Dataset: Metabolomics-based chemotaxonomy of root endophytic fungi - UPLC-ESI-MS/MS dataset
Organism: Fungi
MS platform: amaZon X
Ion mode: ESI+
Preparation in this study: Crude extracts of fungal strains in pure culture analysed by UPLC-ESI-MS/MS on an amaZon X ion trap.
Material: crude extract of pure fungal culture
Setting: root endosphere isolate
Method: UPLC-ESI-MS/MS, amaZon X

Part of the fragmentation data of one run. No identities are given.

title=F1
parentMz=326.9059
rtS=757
     ProductMz    intensity %
       186.176            100
       296.290             11
       187.167             10
       184.213              9
       185.107              6
       309.150              6
       171.059              5
       299.167              5

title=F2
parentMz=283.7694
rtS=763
     ProductMz    intensity %
       247.183            100
       265.183             89
       102.110             41
       149.118             22
       266.235             16
       109.082             15
       135.113             15
       116.118             14
       123.148             13
       163.136             13
       248.294             13
       111.102             12
       177.126             10
       121.098             10
       191.144              8
       144.086              8
       151.142              8
       125.070              7

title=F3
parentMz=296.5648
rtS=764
     ProductMz    intensity %
       261.224            100
       279.197             79
       149.124             16
       277.217             11
       135.138             11
       177.156             11
       109.115             11
       280.128              9
       163.112              9
       262.202              8
       205.130              8
       278.269              7
       142.075              6
       191.153              6
       240.171              5
       184.172              5
       198.167              5
       125.054              5

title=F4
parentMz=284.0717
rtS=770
     ProductMz    intensity %
       265.196            100
       247.186             92
       102.124             27
       149.095             24
       248.179             24
       266.237             16
       163.147             14
       135.110             13
       121.139             11
       125.073             10
       177.148             10
       191.235              9
       200.159              8
       158.115              8
       116.092              8
       130.118              7
       205.192              7
       109.108              6

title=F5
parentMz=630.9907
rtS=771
     ProductMz    intensity %
       318.250            100
       334.187             54
       332.149             38
       220.099             26
       319.226             24
       320.203             23
       333.208             18
       475.305             17
       206.124             15
       611.330             12
       348.144             12
       375.126             12
       335.227              8
       262.160              8
       461.249              7
       321.150              7
       487.309              6
       462.278              5

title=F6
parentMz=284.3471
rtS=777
     ProductMz    intensity %
       102.123            100
       116.105             49
       247.197             28
       265.246             26
       200.204             24
       130.104             21
       228.262             20
       111.091             18
       214.187             17
       144.121             16
       172.130             15
       186.102             14
       100.103             13
       158.142             13
       242.161             13
       135.074             10
       109.131              9
       149.130              8

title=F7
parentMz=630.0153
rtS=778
     ProductMz    intensity %
       318.220            100
       334.185             71
       332.146             54
       220.114             42
       475.342             33
       333.197             31
       320.203             29
       319.207             27
       461.294             21
       335.225             17
       206.064             15
       222.130             12
       276.144             12
       489.322             10
       262.112              9
       194.056              9
       515.364              8
       248.096              8

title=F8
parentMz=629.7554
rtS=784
     ProductMz    intensity %
       318.242            100
       334.206             62
       332.168             51
       333.192             38
       461.329             34
       220.111             32
       320.211             31
       206.090             27
       319.201             20
       262.099             16
       489.313             15
       248.057             14
       610.354             14
       276.043             12
       348.094             12
       487.285             10
       515.299             10
       375.166             10

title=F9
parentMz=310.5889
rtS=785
     ProductMz    intensity %
       275.228            100
       293.245             91
       276.239             19
       294.223             18
       149.109             15
       177.147             13
       135.160             12
       163.162             10
       191.140              9
       205.187              8
       111.148              7
       121.144              7
       109.138              6
       219.203              6
       184.173              5
       137.168              5
       226.222              5
       179.190              5

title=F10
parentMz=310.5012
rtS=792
     ProductMz    intensity %
       275.269            100
       293.261             90
       294.226             20
       276.264             17
       149.127             17
       135.139             11
       121.099             10
       163.167              8
       109.121              8
       111.084              8
       191.114              7
       123.101              7
       128.163              5
       205.120              5
       137.116              5
       114.107              4
       167.082              4

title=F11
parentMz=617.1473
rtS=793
     ProductMz    intensity %
       336.188            100
       334.235             64
       318.246             27
       337.238             19
       598.368             14
       597.438             10
       601.182              8
       335.119              8
       320.280              7
       319.231              7
       599.413              6
       569.194              5
       600.248              5
       359.152              5

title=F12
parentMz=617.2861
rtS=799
     ProductMz    intensity %
       336.199            100
       334.226             58
       318.204             53
       319.189             31
       601.140             29
       335.197             26
       615.402             21
       320.188             18
       487.308             13
       599.292             12
       360.245             10
       598.431              9
       337.161              8
       313.215              8
       581.344              7
       361.254              7
       608.273              7
       220.130              7

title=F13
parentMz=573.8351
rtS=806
     ProductMz    intensity %
       383.170            100
       547.335             95
       557.426             88
       349.110             76
       523.376             69
       553.446             59
       529.445             59
       433.157             54
       291.123             53
       566.178             52
       379.303             52
       555.462             51
       555.275             50
       514.150             49
       490.491             48
       234.929             46
       499.304             45
       525.491             44

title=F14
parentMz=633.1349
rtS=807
     ProductMz    intensity %
       334.219            100
       336.236             78
       318.256             70
       601.197             62
       320.249             45
       473.327             29
       335.162             27
       337.225             22
       194.097             21
       631.356             19
       602.186             18
       236.069             17
       595.393             16
       220.116             14
       487.378             14
       319.163             13
       491.354             11
       503.360             11

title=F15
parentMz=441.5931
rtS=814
     ProductMz    intensity %
       235.132            100
       423.370             81
       233.138             65
       177.120             58
       287.174             57
       424.339             35
       217.076             28
       189.105             28
       247.100             27
       285.143             25
       149.094             25
       135.151             25
       269.273             23
       137.095             22
       405.351             22
       145.083             21
       175.096             21
       173.104             20

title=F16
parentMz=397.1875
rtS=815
     ProductMz    intensity %
       377.261            100
       311.171             83
       269.151             36
       378.269             31
       293.143             27
       312.230             22
       307.257             19
       251.074             18
       253.092             17
       378.045             13
       271.151             11
       270.088             11
       283.237             11
       294.251             10
       326.263              8
       313.255              7
       227.239              7
       337.240              6

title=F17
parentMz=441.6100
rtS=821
     ProductMz    intensity %
       423.307            100
       345.205             99
       424.355             98
       422.214             78
       375.131             50
       261.117             36
       422.484             35
       331.215             35
       306.975             27
       405.236             27
       163.133             25
       381.393             24
       281.153             24
       270.187             24
       217.153             23
       145.086             22
       425.264             22
       200.185             21

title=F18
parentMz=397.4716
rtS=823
     ProductMz    intensity %
       378.352            100
       379.155             58
       313.267             55
       377.263             54
       311.154             45
       269.095             42
       251.131             35
       336.278             33
       308.167             33
       380.270             32
       294.174             31
       339.309             29
       227.224             28
       228.259             28
       340.284             28
       187.133             27
       297.164             27
       283.180             27

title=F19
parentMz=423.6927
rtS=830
     ProductMz    intensity %
       405.352            100
       377.806             45
       407.217             34
       322.242             32
       376.240             31
       406.345             31
       239.165             31
       400.661             30
       387.337             28
       195.057             27
       268.160             26
       341.992             25
       240.124             24
       324.258             22
       399.765             22
       203.241             21
       375.272             20
       185.086             20

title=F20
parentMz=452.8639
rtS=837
     ProductMz    intensity %
       312.340            100
       313.369             23
       310.374             11
       172.175              7
       184.214              5

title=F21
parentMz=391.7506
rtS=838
     ProductMz    intensity %
       148.983            100
       279.013             30
       167.019             27
       149.985              8

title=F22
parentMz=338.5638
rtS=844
     ProductMz    intensity %
       321.259            100
       303.246             77
       322.296             19
       304.286             16
       149.118             12
       240.145              9
       135.110              8
       163.057              8
       177.088              8
       121.097              7
       125.154              7
       254.227              6
       205.088              6
       142.095              6
       247.305              5
       150.171              5
       207.167              5
       139.102              5

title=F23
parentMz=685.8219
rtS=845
     ProductMz    intensity %
       612.435            100
       651.297             63
       406.178             42
       554.710             39
       642.242             38
       613.279             36
       669.397             35
       666.614             34
       612.872             32
       366.991             30
       546.296             26
       617.485             26
       667.303             26
       665.465             24
       277.022             24
       515.334             24
       615.462             23
       405.178             23

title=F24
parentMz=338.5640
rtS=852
     ProductMz    intensity %
       303.253            100
       321.274             93
       322.324             22
       304.277             20
       163.138             12
       135.128             12
       240.199              9
       149.080              9
       219.170              7
       205.169              7
       177.142              7
       137.148              7
       226.114              6
       268.245              5
       121.065              5
       167.133              5
       111.084              5
       142.132              5

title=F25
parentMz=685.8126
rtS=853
     ProductMz    intensity %
       527.241            100
       651.330             93
       659.428             60
       515.334             54
       682.522             53
       306.085             51
       669.722             49
       679.991             48
       526.274             41
       516.248             39
       661.272             36
       640.220             36
       612.213             36
       349.115             34
       387.178             30
       649.215             30
       681.304             27
       570.209             25

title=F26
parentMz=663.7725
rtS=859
     ProductMz    intensity %
       607.319            100
       551.277             87
       552.261             32
       495.259             28
       608.294             27
       496.272             21
       553.296              7

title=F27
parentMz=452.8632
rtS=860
     ProductMz    intensity %
       312.353            100
       313.372             22
       296.282             10
       310.286             10
       172.191              9
       184.174              7
       297.313              6
       314.303              5
       436.345              5

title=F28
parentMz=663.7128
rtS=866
     ProductMz    intensity %
       607.318            100
       551.289             90
       552.278             41
       495.246             31
       608.307             25
       549.302             20
       496.227             18
       336.119             13
       593.366             10
       550.296              6
       497.256              5
       629.365              4

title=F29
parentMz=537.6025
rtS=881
     ProductMz    intensity %
       255.101            100
       196.987             14
       256.051             12
       497.203             10
       213.112              9

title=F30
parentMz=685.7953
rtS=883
     ProductMz    intensity %
       651.429            100
       640.286             49
       429.252             41
       615.345             24
       683.343             21
       647.497             21
       513.336             19
       641.281             17
       430.222             17
       515.376             16
       371.256             14
       649.383             13
       587.389             13
       599.283             13
       681.451             12
       669.259             12
       427.295             12
       514.297             12

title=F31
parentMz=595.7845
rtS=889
     ProductMz    intensity %
       313.154            100
       255.103             30
       271.113             20
       314.174             11

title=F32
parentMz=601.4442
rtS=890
     ProductMz    intensity %
       349.122            100
       599.356             47
       459.324             29
       350.206             22
       567.465             20
       415.168             18
       412.148             13
       583.349             12
       318.247             12
       533.176             11
       319.249             11
       584.372             11
       582.300             11
       433.235              9
       341.313              9
       523.272              9
       557.150              9
       557.401              8

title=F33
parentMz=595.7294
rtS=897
     ProductMz    intensity %
       313.159            100
       255.131             35
       271.115             23
       314.162             15

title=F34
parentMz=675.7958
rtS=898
     ProductMz    intensity %
       336.122            100
       389.094             79
       419.131             72
       541.174             68
       657.313             55
       563.216             50
       541.387             47
       549.162             24
       390.188             22
       542.369             22
       350.019             20
       561.308             19
       658.367             16
       658.853             16
       420.155             16
       337.144             15
       645.326             15
       391.176             14

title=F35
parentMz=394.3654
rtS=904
     ProductMz    intensity %
       134.097            100
       323.197             45
       268.115             39
       322.197             33
       269.156             13
       324.186             11
       135.085              9
       282.195              8
       267.048              7
       291.163              5
       252.136              5
       199.075              5
       335.214              5

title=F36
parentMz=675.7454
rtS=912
     ProductMz    intensity %
       541.320            100
       419.145             64
       542.305             29
       263.085             28
       420.085             20
       336.017             15
       497.388             10
       407.130             10
       350.160              9
       563.141              9
       629.866              9
       657.340              8
       601.367              6
       407.305              5
       549.190              5
       394.334              5
       561.897              5
       658.335              5

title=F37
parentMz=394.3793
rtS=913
     ProductMz    intensity %
       134.085            100
       268.128             53
       337.189             49
       323.208             43
       269.132             37
       322.258             27
       335.205             20
       377.346             17
       349.183             14
       267.168             14
       336.243             13
       313.255             13
       348.272             12
       251.198             12
       213.063             11
       377.062             11
       311.341             10
       210.980             10

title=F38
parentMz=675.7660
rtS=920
     ProductMz    intensity %
       541.332            100
       563.258             96
       336.133             95
       419.151             62
       549.303             38
       350.167             38
       637.385             24
       542.259             23
       463.190             22
       638.410             21
       263.044             21
       232.026             18
       354.124             13
       337.100             12
       535.359             11
       614.180             10
       420.149             10
       564.252             10

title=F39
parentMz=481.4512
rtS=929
     ProductMz    intensity %
       355.169            100
       356.175             23
       325.193             15
       453.308              5

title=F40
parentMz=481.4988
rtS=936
     ProductMz    intensity %
       355.196            100
       283.136             59
       356.138             27
       462.427             24
       313.065             18
       311.166             14
       296.243             13
       453.197             12
       323.074             11
       343.318             11
       272.281             10
       465.014              9
       239.174              9
       462.172              8
       327.181              8
       311.890              8
       325.260              7
       465.240              7

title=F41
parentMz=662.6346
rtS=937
     ProductMz    intensity %
       549.239            100
       336.148             80
       449.213             28
       337.130             22
       550.240             18
       551.262             13
       354.150             10
       218.128              6
       607.255              6
       495.322              5
       450.302              5
       489.322              5

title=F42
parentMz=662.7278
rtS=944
     ProductMz    intensity %
       549.238            100
       336.125             71
       449.208             30
       551.271             20
       550.218             20
       337.117             16
       218.081             13
       354.129             11
       495.257              8
       450.204              7
       607.303              7
       552.190              6
       496.174              5
       593.062              4

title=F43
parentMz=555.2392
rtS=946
     ProductMz    intensity %
       519.361            100
       520.332             24
       461.379             15
       462.345              5
       521.356              5

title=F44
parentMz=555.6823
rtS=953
     ProductMz    intensity %
       519.371            100
       520.363             24
       461.337             17
       521.368              6
       462.348              6
       538.380              4

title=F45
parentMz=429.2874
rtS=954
     ProductMz    intensity %
       311.266            100
       309.229             54
       410.367             17
       261.017             16
       411.422             14
       312.355             13
       259.813             11
       226.893             11
       245.118              9
       409.192              9
       273.204              8
       268.116              7
       362.826              7
       387.222              7
       410.660              6
       381.062              6
       373.084              6
       412.241              6

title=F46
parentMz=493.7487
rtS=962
     ProductMz    intensity %
       381.239            100
       382.256             25
       269.089             14
       383.233              4

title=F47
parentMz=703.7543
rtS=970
     ProductMz    intensity %
       569.310            100
       419.121             44
       570.224             15
       563.430             14
       685.242             14
       668.366             14
       618.914             13
       566.708             12
       660.335             11
       553.303              9
       411.116              9
       686.601              8
       435.094              8
       633.966              8
       684.185              8
       686.988              8
       263.099              7
       420.156              7

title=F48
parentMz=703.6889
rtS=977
     ProductMz    intensity %
       569.345            100
       419.140             84
       503.303             37
       686.179             34
       518.303             30
       435.178             26
       263.148             26
       682.648             25
       566.653             24
       555.281             23
       686.893             22
       570.185             21
       647.209             20
       355.991             19
       684.459             19
       570.458             19
       577.153             18
       473.334             18

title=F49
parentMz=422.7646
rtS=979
     ProductMz    intensity %
       336.219            100
       337.256             32
       134.086             18
       322.228             13
       350.257             13
       148.120             12
       351.275              8
       375.132              4

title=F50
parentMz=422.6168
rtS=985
     ProductMz    intensity %
       336.240            100
       337.255             28
       148.123             11
       350.255             10
       351.275              7
       134.128              6
       352.721              6
       322.221              6

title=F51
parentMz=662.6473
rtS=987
     ProductMz    intensity %
       336.143            100
       549.233             94
       449.197             31
       337.131             21
       551.262             16
       550.228             16
       354.123             12
       218.048             10
       467.229              6
       450.304              6
       607.205              4

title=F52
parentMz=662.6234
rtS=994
     ProductMz    intensity %
       336.135            100
       549.231             92
       449.204             35
       550.274             17
       337.132             12
       218.104             12
       354.089              8
       607.332              8
       551.246              8
       495.223              6
       450.218              5
       236.171              4

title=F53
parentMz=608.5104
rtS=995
     ProductMz    intensity %
       589.383            100
       355.052             99
       590.520             74
       580.210             69
       590.333             59
       561.485             59
       487.203             59
       467.243             51
       437.717             47
       351.241             41
       284.730             40
       521.209             39
       247.085             38
       549.355             37
       282.272             37
       563.341             36
       583.345             35
       457.023             35

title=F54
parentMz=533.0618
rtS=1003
     ProductMz    intensity %
       531.379            100
       324.311             46
       349.172             25
       514.431             23
       251.104             23
       194.977             17
       515.277             17
       362.888             17
       411.419             15
       256.187             12
       517.212             11
       495.231             11
       505.409             10
       488.196             10
       473.226              9
       445.272              9
       209.834              9
       489.072              8

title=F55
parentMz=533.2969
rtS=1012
     ProductMz    intensity %
       531.309            100
       349.098             27
       195.079             17
       514.359             12
       151.068              7
       331.179              7
       196.099              7
       251.028              6
       377.221              6
       515.134              6
       350.080              5
       407.295              5
       462.209              5
       177.146              5
       513.425              5
       515.304              5
       497.304              5
       464.303              4

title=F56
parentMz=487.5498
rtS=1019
     ProductMz    intensity %
       305.026            100
       306.158             37
       387.209             35
       286.960             33
       243.990             30
       310.241             29
       456.430             29
       445.261             26
       140.928             23
       471.303             22
       207.022             22
       443.204             21
       442.383             19
       440.651             18
       375.211             17
       385.214             17
       393.335             16
       444.471             15

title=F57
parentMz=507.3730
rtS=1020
     ProductMz    intensity %
       350.091            100
       195.039             89
       489.226             88
       349.113             70
       490.290             60
       361.245             48
       299.177             44
       229.156             42
       299.866             40
       421.251             39
       237.241             37
       375.128             35
       382.331             34
       463.357             34
       422.120             30
       251.054             30
       296.250             30
       462.255             30

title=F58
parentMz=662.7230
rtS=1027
     ProductMz    intensity %
       549.224            100
       336.135             94
       449.205             32
       550.249             26
       218.075             16
       551.265             13
       337.157             12
       354.196             10
       450.248              8
       543.388              4

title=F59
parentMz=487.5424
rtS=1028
     ProductMz    intensity %
       305.124            100
       395.478             18
       397.053             15
       468.494             15
       471.263             14
       461.053             14
       429.191             12
       485.552             12
       299.147             12
       440.166             12
       329.265             11
       279.116             11
       473.932             11
       352.698             11
       320.750             10
       321.120              9
       386.928              9
       404.147              8

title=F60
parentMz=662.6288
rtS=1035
     ProductMz    intensity %
       549.242            100
       336.142             91
       449.207             34
       550.261             22
       218.130             18
       337.120             13
       551.218              9
       354.136              7
       338.129              5
       543.319              4
       236.087              4

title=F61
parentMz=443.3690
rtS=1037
     ProductMz    intensity %
       375.123            100
       261.100             51
       311.242             47
       425.276             29
       325.256             26
       424.503             22
       376.086             21
       261.911             19
       310.121             19
       309.212             16
       426.228             14
       425.442             13
       308.772             13
       426.955             13
       226.271             12
       410.741             12
       323.185             12
       306.852             12

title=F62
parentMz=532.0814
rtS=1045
     ProductMz    intensity %
       194.995            100
       251.080             32
       349.155             18
       362.403             13
       362.773             12
       337.261             12
       514.473             12
       226.912             10
       513.159              9
       515.335              9
       339.386              8
       359.240              8
       252.118              8
       331.090              7
       487.233              7
       514.145              6
       411.243              6
       473.379              6

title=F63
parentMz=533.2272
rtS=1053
     ProductMz    intensity %
       195.039            100
       251.083             54
       531.292             30
       339.326             25
       196.048             15
       361.192             15
       514.463              8
       349.071              7
       340.344              6
       361.384              6
       252.051              6
       322.321              5
       513.281              4
       350.103              4
       485.265              4

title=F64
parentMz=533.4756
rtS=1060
     ProductMz    intensity %
       195.058            100
       251.052             42
       339.249             20
       361.193             12
       531.343             11
       196.039             11
       516.341              4
       363.259              4

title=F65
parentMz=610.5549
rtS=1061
     ProductMz    intensity %
       355.004            100
       355.987             26
       268.938             13
       357.001             10
       284.949              6
       371.022              4

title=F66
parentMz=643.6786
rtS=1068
     ProductMz    intensity %
       361.236            100
       625.248             72
       339.269             58
       284.259             54
       626.256             47
       641.349             41
       362.165             34
       283.289             34
       599.326             28
       599.110             28
       553.181             22
       340.301             18
       305.163             17
       640.336             17
       306.094             16
       600.188             16
       346.247             15
       510.366             14

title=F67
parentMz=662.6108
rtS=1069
     ProductMz    intensity %
       549.236            100
       336.142             89
       449.234             30
       550.256             28
       551.283             27
       337.135             24
       495.273             17
       218.086             13
       354.120             13
       607.303             12
       543.433              7
       644.492              6
       450.230              5
       219.049              5
       565.412              4

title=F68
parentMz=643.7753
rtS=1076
     ProductMz    intensity %
       361.196            100
       339.213             36
       283.230             30
       284.205             27
       625.198             24
       362.207             21
       340.220             18
       305.137             15
       641.548              9
       624.413              8
       375.116              8
       336.139              6
       634.054              6
       624.628              6
       512.961              6
       306.155              6
       620.366              6
       520.210              5

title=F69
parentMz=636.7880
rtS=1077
     ProductMz    intensity %
       339.269            100
       504.310             35
       340.313             24
       517.367             20
       313.255             17
       413.254             11
       504.853             11
       372.221              9
       577.503              8
       505.282              8
       603.536              8
       619.188              6
       415.186              5
       385.721              5
       385.169              5
       619.627              4

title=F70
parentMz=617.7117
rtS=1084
     ProductMz    intensity %
       599.087            100
       576.016             78
       361.199             69
       313.221             68
       339.379             51
       596.346             44
       597.960             42
       598.404             41
       360.365             40
       410.836             39
       335.156             38
       578.828             37
       570.046             37
       577.676             37
       576.428             32
       594.503             32
       551.367             31
       556.799             30

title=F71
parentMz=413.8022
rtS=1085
     ProductMz    intensity %
       244.934            100
       286.986             97
       258.980             90
       315.076             74
       233.079             73
       301.031             62
       272.944             54
       246.950             53
       234.997             41
       395.059             40
       371.121             38
       396.310             34
       261.025             28
       316.079             24
       329.185             23
       284.897             23
       205.010             22
       260.810             22

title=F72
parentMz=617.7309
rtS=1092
     ProductMz    intensity %
       361.265            100
       597.610             55
       335.170             53
       489.527             45
       600.714             44
       577.547             36
       490.683             36
       607.227             33
       598.413             32
       311.210             32
       499.253             31
       600.073             30
       532.617             28
       362.248             27
       445.979             27
       615.939             26
       369.193             25
       558.073             24

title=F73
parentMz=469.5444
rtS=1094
     ProductMz    intensity %
       446.467            100
       343.102             88
       446.933             82
       447.764             71
       448.154             63
       387.096             61
       445.960             57
       447.140             52
       451.428             52
       389.088             47
       449.020             44
       447.357             41
       345.064             39
       448.741             38
       453.148             29
       448.447             29
       449.274             28
       388.050             28

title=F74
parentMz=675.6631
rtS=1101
     ProductMz    intensity %
       393.145            100
       335.122             34
       563.318             28
       389.189             24
       388.817             21
       655.517             21
       394.176             20
       336.025             18
       350.158             17
       359.413             17
       337.087             15
       618.864             14
       655.088             13
       537.441             11
       652.052             11
       386.788             10
       574.617             10
       628.402             10
